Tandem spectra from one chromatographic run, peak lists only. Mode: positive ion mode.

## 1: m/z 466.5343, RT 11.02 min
strong (>30%): 466.5334
weak (<5%): 158.9621 226.9489 242.1332 242.2850 243.2805 250.9110 263.1246 280.3073 291.6801 294.9320 380.3069 386.2139 390.0841 394.3629 396.7954 413.7633 425.4683 436.8081 440.4430 464.5092 464.9728

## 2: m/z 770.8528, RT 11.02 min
strong (>30%): 226.9515 430.9153 498.9007
medium (5-30%): 158.9651 162.0654 184.9022 242.9267 247.1357 251.1223 362.9275 417.0226 432.9280 473.0759 538.3677 566.8865 574.7526 588.9826 634.8704 635.8728 673.7891 702.8600 767.4846

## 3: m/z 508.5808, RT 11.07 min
strong (>30%): 508.5780
medium (5-30%): 208.8902 226.9506 228.9573 256.2616 256.3094 257.2598 257.2981 282.3191 285.8164 359.3992 371.1552 387.2834 437.1462 441.2924 451.9296 465.5191 471.7970 479.9595 480.9149 505.2517 505.3440

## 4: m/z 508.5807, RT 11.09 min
strong (>30%): 508.5828
medium (5-30%): 185.8915 226.9557 227.1115 254.2791 270.3110 306.9005 307.8404 308.3295 322.8571 341.8686 348.9931 371.1666 442.8944 443.2967 469.3309 479.5228 489.3177 505.3774 505.5092 506.5673 506.7508

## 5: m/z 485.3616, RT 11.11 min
strong (>30%): 485.3597
medium (5-30%): 158.9609 226.9487 294.8833 464.5167 482.8015 483.3290
weak (<5%): 146.1127 216.9204 231.1326 254.2759 284.8735 302.1459 346.3532 397.7781 400.2550 403.3055 407.7318 441.2819 442.3077 481.5498 483.2809

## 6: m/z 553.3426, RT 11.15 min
strong (>30%): 497.2776 498.2812
medium (5-30%): 352.8847 441.2159 550.6281 551.6230
weak (<5%): 200.9493 290.9325 327.1299 336.9326 352.8252 374.9999 385.1464 394.4435 441.1529 493.5525 497.0385 497.3802 498.3503 515.2889 518.3204 551.3516

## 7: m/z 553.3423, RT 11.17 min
strong (>30%): 497.2778
medium (5-30%): 441.2119 498.2828
weak (<5%): 158.9637 252.9736 282.2798 323.0532 352.7991 442.2167 465.2513 466.8625 491.0485 498.3683 499.2923 509.4820 512.7983 550.3849 550.5708 550.6280 551.4033 551.8268 553.3415

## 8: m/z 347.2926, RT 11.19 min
strong (>30%): 347.2921
weak (<5%): 137.0971 179.1474 191.1954 195.0650 201.1240 209.1453 223.1035 229.1250 258.9213 279.1549 285.9026 305.1728 305.8453 322.6523 327.2123 341.2570 345.1617 345.2435

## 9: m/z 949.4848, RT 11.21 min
strong (>30%): 226.9508 611.1657 612.1707 613.1620 670.1714 671.1865 672.1769 673.1819 949.4850
medium (5-30%): 158.9633 216.9279 393.2154 430.9105 498.9116 552.5353 573.1741 614.1691 645.1022 674.1777 675.1798 675.3293 870.5717

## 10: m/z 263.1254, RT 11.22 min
strong (>30%): 263.1239
medium (5-30%): 127.1114 149.1380 177.1553 179.1025 218.9406 219.8811 243.0507 247.2391 248.1285 261.1304

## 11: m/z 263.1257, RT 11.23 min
strong (>30%): 263.1256
medium (5-30%): 261.1294
weak (<5%): 113.0794 122.0906 138.8507 149.1357 151.8630 163.1466 175.1346 180.0787 180.9877 195.1710 220.0641 224.0383 242.8801 247.2358 252.8568 258.9731

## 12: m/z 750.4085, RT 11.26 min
strong (>30%): 709.3798 710.3835 711.3802
medium (5-30%): 712.3804
weak (<5%): 693.3471 713.3844

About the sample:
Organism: Cyanobacteria
Mass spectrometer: maXis
Preparation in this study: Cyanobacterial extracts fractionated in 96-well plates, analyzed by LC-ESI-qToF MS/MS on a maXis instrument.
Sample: method: LC-ESI-qToF MS/MS, maXis
Project: Cyanobacteria
